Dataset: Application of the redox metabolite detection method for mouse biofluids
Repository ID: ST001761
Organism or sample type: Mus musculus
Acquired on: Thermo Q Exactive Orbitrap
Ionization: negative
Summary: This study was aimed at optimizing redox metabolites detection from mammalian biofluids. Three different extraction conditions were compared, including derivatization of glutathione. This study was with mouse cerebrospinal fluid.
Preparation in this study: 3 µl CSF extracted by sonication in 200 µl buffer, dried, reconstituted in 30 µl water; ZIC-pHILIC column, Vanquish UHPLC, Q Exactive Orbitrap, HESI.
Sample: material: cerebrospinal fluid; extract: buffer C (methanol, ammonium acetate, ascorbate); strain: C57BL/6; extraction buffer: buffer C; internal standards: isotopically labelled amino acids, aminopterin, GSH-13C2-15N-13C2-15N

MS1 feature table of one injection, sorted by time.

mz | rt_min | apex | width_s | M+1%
213.150 | 2.07 | 2.8e4 | 11 | -
240.059 | 2.07 | 2.7e4 | 3 | -
211.134 | 2.07 | 2.5e4 | 127 | -
112.004 | 2.07 | 2.0e4 | 8 | -
313.131 | 2.09 | 6.9e4 | 10 | -
155.108 | 2.09 | 5.6e4 | 207 | -
253.145 | 2.09 | 3.1e4 | 6 | -
262.153 | 2.09 | 2.3e4 | 6 | -
294.135 | 2.09 | 2.2e4 | 11 | -
400.869 | 2.09 | 2.0e4 | 8 | -
283.120 | 2.12 | 1.0e5 | 10 | 24
294.904 | 2.12 | 3.5e4 | 73 | -
125.097 | 2.12 | 2.5e4 | 29 | -
187.134 | 2.12 | 2.0e4 | 12 | -
105.056 | 2.12 | 1.9e4 | 27 | -
149.010 | 2.14 | 8.9e4 | 12 | -
199.134 | 2.14 | 2.9e4 | 26 | -
183.139 | 2.14 | 2.0e4 | 18 | -
206.163 | 2.14 | 1.9e4 | 8 | -
166.041 | 2.17 | 1.1e5 | 12 | -
173.118 | 2.17 | 4.0e4 | 11 | -
184.968 | 2.17 | 3.2e4 | 32 | -
131.035 | 2.17 | 3.1e4 | 18 | -
93.009 | 2.17 | 3.1e4 | 8 | -
105.936 | 2.17 | 3.0e4 | 17 | -
371.219 | 2.17 | 2.9e4 | 8 | -
283.256 | 2.17 | 2.9e4 | 69 | -
244.985 | 2.19 | 2.1e4 | 11 | -
134.047 | 2.19 | 3.4e4 | 14 | -
153.031 | 2.19 | 2.0e4 | 9 | -
169.123 | 2.22 | 5.6e4 | 20 | -
240.160 | 2.22 | 2.3e4 | 12 | -
226.181 | 2.24 | 5.5e4 | 23 | -
89.043 | 2.27 | 4.9e4 | 14 | -
146.966 | 2.27 | 4.9e4 | 23 | -
280.903 | 2.27 | 3.9e4 | 11 | -
154.947 | 2.27 | 3.5e4 | 103 | -
232.925 | 2.27 | 2.5e4 | 6 | -
77.970 | 2.27 | 2.0e4 | 14 | -
331.140 | 2.27 | 2.0e4 | 14 | -
96.977 | 2.29 | 1.1e5 | 45 | -
225.008 | 2.29 | 3.2e4 | 9 | -
213.113 | 2.29 | 2.6e4 | 11 | -
138.056 | 2.29 | 2.5e4 | 30 | -
267.144 | 2.29 | 2.4e4 | 5 | -
220.147 | 2.32 | 4.5e4 | 5 | -
201.113 | 2.32 | 2.6e4 | 33 | -
141.056 | 2.32 | 2.3e4 | 33 | -
297.280 | 2.32 | 2.1e4 | 30 | -
113.097 | 2.32 | 1.9e4 | 39 | -
151.076 | 2.34 | 2.5e4 | 77 | -
179.071 | 2.34 | 2.2e4 | 9 | -
323.089 | 2.36 | 1.1e5 | 12 | -
228.161 | 2.36 | 7.7e4 | 7 | -
207.012 | 2.37 | 1.5e5 | 9 | 11
338.100 | 2.37 | 7.2e4 | 7 | 19
185.028 | 2.37 | 2.8e4 | 8 | -
154.943 | 2.37 | 2.6e4 | 18 | -
179.035 | 2.39 | 3.6e4 | 5 | -
123.902 | 2.39 | 3.2e4 | 53 | -
191.108 | 2.39 | 2.7e4 | 33 | -
241.085 | 2.39 | 1.9e4 | 6 | -
359.066 | 2.41 | 2.7e4 | 4 | -
263.067 | 2.42 | 1.6e5 | 6 | -
163.077 | 2.42 | 7.1e4 | 6 | -
223.072 | 2.42 | 5.4e4 | 6 | -
403.127 | 2.42 | 3.3e4 | 8 | -
444.071 | 2.42 | 3.2e4 | 5 | 36
268.236 | 2.42 | 2.7e4 | 8 | -
139.077 | 2.42 | 2.4e4 | 23 | -
126.020 | 2.42 | 2.4e4 | 35 | -
249.171 | 2.42 | 2.3e4 | 6 | -
275.067 | 2.42 | 2.0e4 | 6 | -
295.207 | 2.42 | 2.0e4 | 5 | -
301.131 | 2.44 | 3.6e4 | 9 | -
277.083 | 2.44 | 3.0e4 | 6 | -
341.099 | 2.44 | 1.8e5 | 6 | 16
398.230 | 2.44 | 1.8e5 | 11 | 21
96.977 | 2.44 | 1.0e5 | 20 | -
206.057 | 2.44 | 9.1e4 | 6 | -
279.099 | 2.44 | 8.8e4 | 6 | 16
305.078 | 2.44 | 8.5e4 | 5 | 14
261.088 | 2.44 | 8.0e4 | 6 | -
147.056 | 2.44 | 7.5e4 | 21 | -
430.092 | 2.44 | 5.3e4 | 3 | -
93.019 | 2.44 | 3.9e4 | 33 | -
219.078 | 2.44 | 3.8e4 | 8 | -
577.144 | 2.44 | 3.8e4 | 3 | -
193.062 | 2.44 | 3.7e4 | 6 | -
163.051 | 2.44 | 3.7e4 | 12 | -
118.005 | 2.44 | 3.0e4 | 32 | -
111.045 | 2.44 | 3.0e4 | 38 | -
327.191 | 2.44 | 2.9e4 | 7 | -
275.008 | 2.44 | 2.9e4 | 10 | -
187.050 | 2.44 | 2.8e4 | 8 | -
281.078 | 2.44 | 2.7e4 | 6 | -
249.088 | 2.44 | 2.5e4 | 10 | -
448.140 | 2.44 | 2.2e4 | 3 | -
105.989 | 2.44 | 2.1e4 | 20 | -
240.059 | 2.44 | 2.0e4 | 5 | -
346.022 | 2.44 | 1.9e4 | 11 | -
267.099 | 2.46 | 1.6e5 | 6 | 11
491.106 | 2.46 | 6.6e4 | 5 | 27
425.108 | 2.46 | 3.6e4 | 5 | -
289.131 | 2.46 | 2.3e4 | 6 | -
384.215 | 2.46 | 2.3e4 | 5 | -
339.156 | 2.46 | 2.3e4 | 3 | -
253.047 | 2.47 | 1.9e5 | 3 | -
133.041 | 2.47 | 1.8e5 | 8 | -
137.036 | 2.47 | 1.7e5 | 14 | -
757.139 | 2.47 | 1.7e5 | 6 | 36
112.040 | 2.47 | 1.4e5 | 11 | -
150.044 | 2.47 | 1.3e5 | 8 | -
139.051 | 2.47 | 1.2e5 | 8 | -
140.035 | 2.47 | 1.1e5 | 8 | -
94.030 | 2.47 | 1.0e5 | 11 | -
117.046 | 2.47 | 1.0e5 | 9 | -
95.025 | 2.47 | 9.0e4 | 9 | -
111.056 | 2.47 | 8.8e4 | 8 | -
103.030 | 2.47 | 8.1e4 | 8 | -
339.084 | 2.47 | 7.9e4 | 5 | -
93.046 | 2.47 | 6.7e4 | 8 | -
108.045 | 2.47 | 6.7e4 | 9 | -
134.048 | 2.47 | 6.4e4 | 8 | -
419.003 | 2.47 | 6.2e4 | 13 | -
172.052 | 2.47 | 5.7e4 | 8 | -
181.062 | 2.47 | 5.6e4 | 6 | -
119.025 | 2.47 | 4.9e4 | 8 | -
513.066 | 2.47 | 4.9e4 | 5 | -
123.020 | 2.47 | 4.8e4 | 11 | -
180.034 | 2.47 | 4.7e4 | 24 | -
169.087 | 2.47 | 4.5e4 | 56 | -
82.030 | 2.47 | 4.5e4 | 9 | -
421.137 | 2.47 | 4.4e4 | 6 | -
241.145 | 2.47 | 4.4e4 | 9 | -
221.182 | 2.47 | 4.0e4 | 8 | -
86.025 | 2.47 | 3.8e4 | 21 | -
199.007 | 2.47 | 3.7e4 | 6 | -
298.156 | 2.47 | 3.7e4 | 6 | -
93.009 | 2.47 | 3.6e4 | 11 | -
207.078 | 2.47 | 3.6e4 | 6 | -
100.040 | 2.47 | 3.0e4 | 20 | -
238.128 | 2.47 | 2.6e4 | 14 | -
244.997 | 2.47 | 2.6e4 | 8 | -
397.070 | 2.47 | 2.5e4 | 3 | -
397.227 | 2.47 | 2.4e4 | 7 | -
247.072 | 2.47 | 2.3e4 | 9 | -
261.134 | 2.47 | 2.2e4 | 9 | -
145.087 | 2.47 | 2.2e4 | 21 | -
251.096 | 2.47 | 2.1e4 | 6 | -
153.031 | 2.47 | 2.1e4 | 14 | -
347.018 | 2.49 | 5.8e4 | 9 | -
519.075 | 2.49 | 7.0e4 | 15 | 23
106.041 | 2.49 | 2.3e4 | 15 | -
172.991 | 2.52 | 5.9e4 | 8 | -
105.056 | 2.52 | 2.6e4 | 18 | -
189.028 | 2.52 | 2.2e4 | 8 | -
97.030 | 2.52 | 2.1e4 | 30 | -
541.056 | 2.54 | 2.8e4 | 12 | -
299.026 | 2.54 | 3.6e4 | 13 | -
294.135 | 2.54 | 2.0e4 | 9 | -
298.943 | 2.59 | 1.1e5 | 3 | -
236.048 | 2.59 | 2.7e4 | 23 | -
364.998 | 2.59 | 2.2e4 | 13 | -
225.026 | 2.59 | 2.2e4 | 21 | -
152.044 | 2.59 | 2.1e4 | 23 | -
91.030 | 2.59 | 2.0e4 | 6 | -
171.012 | 2.62 | 1.3e5 | 15 | -
269.016 | 2.62 | 6.0e4 | 16 | -
135.052 | 2.62 | 5.8e4 | 6 | -
136.017 | 2.62 | 3.6e4 | 11 | -
298.047 | 2.62 | 3.2e4 | 12 | -
223.134 | 2.62 | 3.1e4 | 14 | -
191.020 | 2.62 | 2.8e4 | 18 | -
404.991 | 2.62 | 2.8e4 | 17 | -
250.045 | 2.62 | 2.7e4 | 12 | -
177.031 | 2.64 | 8.6e4 | 17 | -
334.988 | 2.64 | 4.8e4 | 12 | -
138.056 | 2.64 | 2.4e4 | 23 | -
166.044 | 2.67 | 2.0e4 | 33 | -
149.001 | 2.70 | 1.4e5 | 11 | -
131.071 | 2.70 | 5.4e4 | 21 | -
320.089 | 2.70 | 3.1e4 | 14 | -
187.061 | 2.70 | 3.0e4 | 24 | -
232.925 | 2.70 | 2.1e4 | 5 | -
181.992 | 2.70 | 2.1e4 | 12 | -
112.999 | 2.70 | 2.0e4 | 15 | -
167.083 | 2.72 | 8.3e4 | 15 | -
136.948 | 2.72 | 2.6e4 | 20 | -
165.056 | 2.72 | 2.1e4 | 11 | -
201.113 | 2.75 | 2.0e4 | 11 | -
74.991 | 2.77 | 1.0e5 | 51 | -
93.019 | 2.77 | 4.8e4 | 36 | -
173.082 | 2.77 | 3.0e4 | 84 | -
133.066 | 2.77 | 2.7e4 | 66 | -
179.046 | 2.77 | 2.4e4 | 53 | -
298.943 | 2.80 | 3.7e4 | 6 | -
269.078 | 2.80 | 3.1e4 | 10 | -
191.046 | 2.82 | 3.8e4 | 17 | -
192.054 | 2.82 | 3.8e4 | 12 | -
77.970 | 2.82 | 2.1e4 | 26 | -
153.067 | 2.85 | 9.8e4 | 17 | -
123.045 | 2.85 | 2.0e4 | 33 | -
166.023 | 2.85 | 2.0e4 | 38 | -
134.047 | 2.87 | 3.8e4 | 18 | -
236.096 | 2.87 | 2.7e4 | 10 | -
181.062 | 2.90 | 7.9e4 | 15 | -
188.986 | 2.90 | 6.8e4 | 12 | -
139.051 | 2.90 | 2.0e4 | 8 | -
112.004 | 2.92 | 3.6e4 | 20 | -
130.015 | 2.92 | 2.2e4 | 23 | -
204.078 | 2.92 | 2.2e4 | 12 | -
149.061 | 2.92 | 2.2e4 | 74 | -
213.016 | 2.92 | 2.2e4 | 11 | -
138.020 | 2.95 | 9.8e4 | 6 | -
289.093 | 2.95 | 3.1e4 | 14 | -
153.092 | 2.95 | 2.3e4 | 35 | -
267.047 | 2.95 | 2.2e4 | 7 | -
163.077 | 2.95 | 2.2e4 | 21 | -
123.009 | 2.95 | 2.2e4 | 17 | -
499.121 | 2.95 | 2.1e4 | 17 | -
295.094 | 2.95 | 2.0e4 | 13 | -
227.020 | 2.97 | 2.2e4 | 11 | -
143.035 | 2.97 | 2.1e4 | 6 | -
96.977 | 3.00 | 1.1e5 | 20 | -
102.020 | 3.00 | 7.7e4 | 12 | -
201.113 | 3.00 | 2.5e4 | 14 | -
281.078 | 3.00 | 2.2e4 | 5 | -
490.411 | 3.00 | 2.1e4 | 35 | -
338.100 | 3.02 | 4.2e4 | 18 | -
114.020 | 3.02 | 5.0e4 | 18 | -
134.047 | 3.02 | 3.8e4 | 12 | -
125.024 | 3.02 | 3.4e4 | 23 | -
287.041 | 3.02 | 3.4e4 | 15 | -
174.041 | 3.02 | 3.4e4 | 14 | -
207.139 | 3.02 | 2.7e4 | 48 | -
149.072 | 3.02 | 2.6e4 | 24 | -
211.073 | 3.02 | 2.5e4 | 15 | -
184.938 | 3.02 | 2.2e4 | 14 | -
312.914 | 3.02 | 2.0e4 | 12 | -
269.030 | 3.02 | 1.9e4 | 8 | -
263.056 | 3.05 | 5.8e4 | 12 | -
232.925 | 3.05 | 3.3e4 | 8 | -
221.182 | 3.05 | 3.2e4 | 12 | -
223.134 | 3.05 | 2.7e4 | 9 | -
238.128 | 3.05 | 2.6e4 | 12 | -
168.030 | 3.05 | 2.6e4 | 18 | -
170.082 | 3.05 | 2.1e4 | 17 | -
188.093 | 3.05 | 2.0e4 | 9 | -
283.256 | 3.07 | 3.5e4 | 13 | -
186.041 | 3.07 | 2.9e4 | 17 | -
154.051 | 3.07 | 2.3e4 | 9 | -
167.038 | 3.07 | 2.2e4 | 6 | -
126.056 | 3.07 | 2.0e4 | 8 | -
101.044 | 3.07 | 1.9e4 | 6 | -
233.191 | 3.07 | 1.9e4 | 12 | -
165.997 | 3.10 | 2.3e4 | 62 | -
236.105 | 3.10 | 2.0e4 | 6 | -
95.980 | 3.12 | 1.8e5 | 15 | -
256.046 | 3.12 | 1.7e5 | 21 | 14
130.931 | 3.12 | 9.0e4 | 74 | -
114.936 | 3.12 | 8.7e4 | 104 | -
123.902 | 3.12 | 6.3e4 | 27 | -
132.929 | 3.12 | 3.5e4 | 24 | -
240.051 | 3.12 | 3.4e4 | 14 | -
334.896 | 3.12 | 2.3e4 | 5 | -
166.051 | 3.12 | 2.2e4 | 30 | -
118.005 | 3.12 | 2.1e4 | 29 | -
107.934 | 3.12 | 2.0e4 | 30 | -
362.073 | 3.15 | 1.1e5 | 17 | 19
125.036 | 3.15 | 1.0e5 | 17 | -
161.046 | 3.15 | 8.0e4 | 23 | -
140.978 | 3.15 | 7.4e4 | 74 | -
219.041 | 3.15 | 6.4e4 | 12 | -
116.934 | 3.15 | 4.3e4 | 21 | -
154.943 | 3.15 | 4.2e4 | 27 | -
224.068 | 3.15 | 3.7e4 | 12 | -
205.035 | 3.15 | 3.6e4 | 18 | -
96.970 | 3.15 | 2.5e4 | 26 | -
106.041 | 3.15 | 2.3e4 | 42 | -
116.035 | 3.17 | 5.6e4 | 23 | -
244.046 | 3.17 | 5.2e4 | 17 | -
274.057 | 3.17 | 3.5e4 | 6 | -
155.035 | 3.17 | 3.1e4 | 12 | -
209.057 | 3.17 | 2.9e4 | 35 | -
241.056 | 3.17 | 1.9e4 | 11 | -
198.041 | 3.20 | 5.7e4 | 17 | -
105.936 | 3.20 | 3.8e4 | 42 | -
276.932 | 3.20 | 2.7e4 | 65 | -
213.143 | 3.20 | 2.0e4 | 44 | -
117.056 | 3.22 | 1.8e5 | 20 | -
206.950 | 3.22 | 6.9e4 | 63 | -
159.066 | 3.22 | 3.1e4 | 45 | -
188.939 | 3.25 | 1.1e5 | 65 | -
131.035 | 3.25 | 2.9e4 | 41 | -
136.949 | 3.25 | 2.2e4 | 35 | -
94.030 | 3.25 | 2.1e4 | 35 | -
86.000 | 3.27 | 1.4e5 | 155 | -
228.932 | 3.27 | 9.9e4 | 55 | -
186.114 | 3.27 | 9.7e4 | 18 | -
323.089 | 3.27 | 6.9e4 | 18 | -
341.063 | 3.27 | 3.1e4 | 15 | -
149.995 | 3.27 | 2.7e4 | 32 | -
499.121 | 3.27 | 2.2e4 | 8 | -
298.943 | 3.27 | 2.2e4 | 5 | -
118.005 | 3.27 | 2.2e4 | 8 | -
138.941 | 3.27 | 2.1e4 | 45 | -
125.900 | 3.27 | 1.9e4 | 18 | -
257.030 | 3.29 | 3.1e4 | 6 | -
238.072 | 3.30 | 5.1e4 | 15 | -
220.936 | 3.30 | 5.1e4 | 8 | -
169.087 | 3.30 | 4.1e4 | 77 | -
146.966 | 3.30 | 3.4e4 | 56 | -
322.105 | 3.30 | 2.8e4 | 12 | -
201.077 | 3.30 | 2.0e4 | 20 | -
193.062 | 3.32 | 5.5e4 | 29 | -
221.118 | 3.32 | 2.0e4 | 15 | -
129.092 | 3.35 | 1.5e5 | 11 | -
207.041 | 3.35 | 3.1e4 | 17 | -
105.056 | 3.35 | 3.0e4 | 69 | -
159.103 | 3.35 | 2.3e4 | 23 | -
412.081 | 3.35 | 2.1e4 | 12 | -
74.991 | 3.37 | 8.1e4 | 134 | -
258.921 | 3.37 | 5.4e4 | 53 | -
204.913 | 3.37 | 4.5e4 | 63 | -
154.947 | 3.37 | 3.6e4 | 71 | -
293.078 | 3.37 | 3.2e4 | 21 | -
86.025 | 3.37 | 2.6e4 | 41 | -
166.051 | 3.37 | 2.4e4 | 9 | -
260.929 | 3.37 | 2.1e4 | 41 | -
124.991 | 3.40 | 4.6e4 | 15 | -
298.943 | 3.40 | 3.7e4 | 5 | -
294.904 | 3.40 | 2.8e4 | 18 | -
128.997 | 3.40 | 2.2e4 | 38 | -
251.067 | 3.40 | 1.9e4 | 14 | -
320.896 | 3.42 | 4.2e4 | 48 | -
139.077 | 3.42 | 3.3e4 | 23 | -
134.047 | 3.42 | 3.3e4 | 26 | -
168.030 | 3.42 | 2.1e4 | 6 | -
143.035 | 3.45 | 3.3e4 | 12 | -
184.968 | 3.45 | 2.9e4 | 26 | -
113.036 | 3.47 | 6.7e4 | 14 | -
244.906 | 3.47 | 2.7e4 | 42 | -
140.035 | 3.47 | 2.6e4 | 21 | -
155.035 | 3.47 | 2.3e4 | 8 | -
280.903 | 3.47 | 2.3e4 | 16 | -
110.025 | 3.50 | 1.3e5 | 57 | -
162.960 | 3.50 | 6.4e4 | 65 | -
223.072 | 3.50 | 4.1e4 | 18 | -
179.056 | 3.50 | 3.6e4 | 143 | -
360.888 | 3.52 | 2.3e4 | 24 | -
228.051 | 3.52 | 4.3e4 | 17 | -
404.095 | 3.52 | 3.6e4 | 10 | -
187.061 | 3.52 | 3.2e4 | 54 | -
212.057 | 3.52 | 2.6e4 | 14 | -
254.078 | 3.52 | 2.6e4 | 12 | -
137.036 | 3.55 | 1.4e5 | 24 | -
267.099 | 3.55 | 4.2e4 | 18 | -
298.914 | 3.55 | 4.0e4 | 66 | -
93.019 | 3.55 | 3.7e4 | 12 | -
118.023 | 3.55 | 2.4e4 | 15 | -
154.051 | 3.55 | 2.3e4 | 14 | -
265.164 | 3.55 | 2.2e4 | 13 | -
194.057 | 3.55 | 2.0e4 | 20 | -
258.062 | 3.55 | 1.9e4 | 27 | -
122.968 | 3.58 | 8.7e4 | 77 | -
299.044 | 3.58 | 2.8e4 | 19 | -
211.134 | 3.58 | 2.8e4 | 65 | -
201.113 | 3.58 | 2.1e4 | 36 | -
265.083 | 3.58 | 2.0e4 | 32 | -
183.041 | 3.58 | 2.0e4 | 17 | -
107.036 | 3.60 | 4.4e4 | 42 | -
168.999 | 3.60 | 4.0e4 | 18 | -
133.992 | 3.60 | 3.5e4 | 17 | -
205.062 | 3.60 | 2.8e4 | 17 | -
153.092 | 3.60 | 2.8e4 | 54 | -
123.020 | 3.60 | 2.2e4 | 26 | -
125.097 | 3.60 | 2.2e4 | 72 | -
236.174 | 3.60 | 2.1e4 | 13 | -
195.041 | 3.60 | 2.0e4 | 21 | -
309.073 | 3.63 | 3.1e4 | 18 | -
145.051 | 3.65 | 1.1e5 | 24 | -
182.989 | 3.65 | 2.7e4 | 35 | -
284.089 | 3.67 | 2.1e4 | 14 | -
144.975 | 3.68 | 2.2e4 | 74 | -
112.999 | 3.68 | 2.0e4 | 45 | -
211.073 | 3.70 | 8.3e4 | 18 | -
185.009 | 3.70 | 6.9e4 | 20 | -
372.971 | 3.70 | 4.1e4 | 6 | -
244.985 | 3.70 | 3.6e4 | 3 | -
339.019 | 3.70 | 3.1e4 | 30 | -
149.995 | 3.70 | 2.7e4 | 21 | -
140.035 | 3.70 | 2.4e4 | 15 | -
152.987 | 3.70 | 2.1e4 | 12 | -
327.019 | 3.70 | 2.0e4 | 8 | -
153.031 | 3.70 | 1.9e4 | 21 | -
194.046 | 3.73 | 3.9e4 | 20 | -
229.035 | 3.73 | 2.6e4 | 23 | -
166.051 | 3.73 | 2.4e4 | 21 | -
125.072 | 3.73 | 2.3e4 | 15 | -
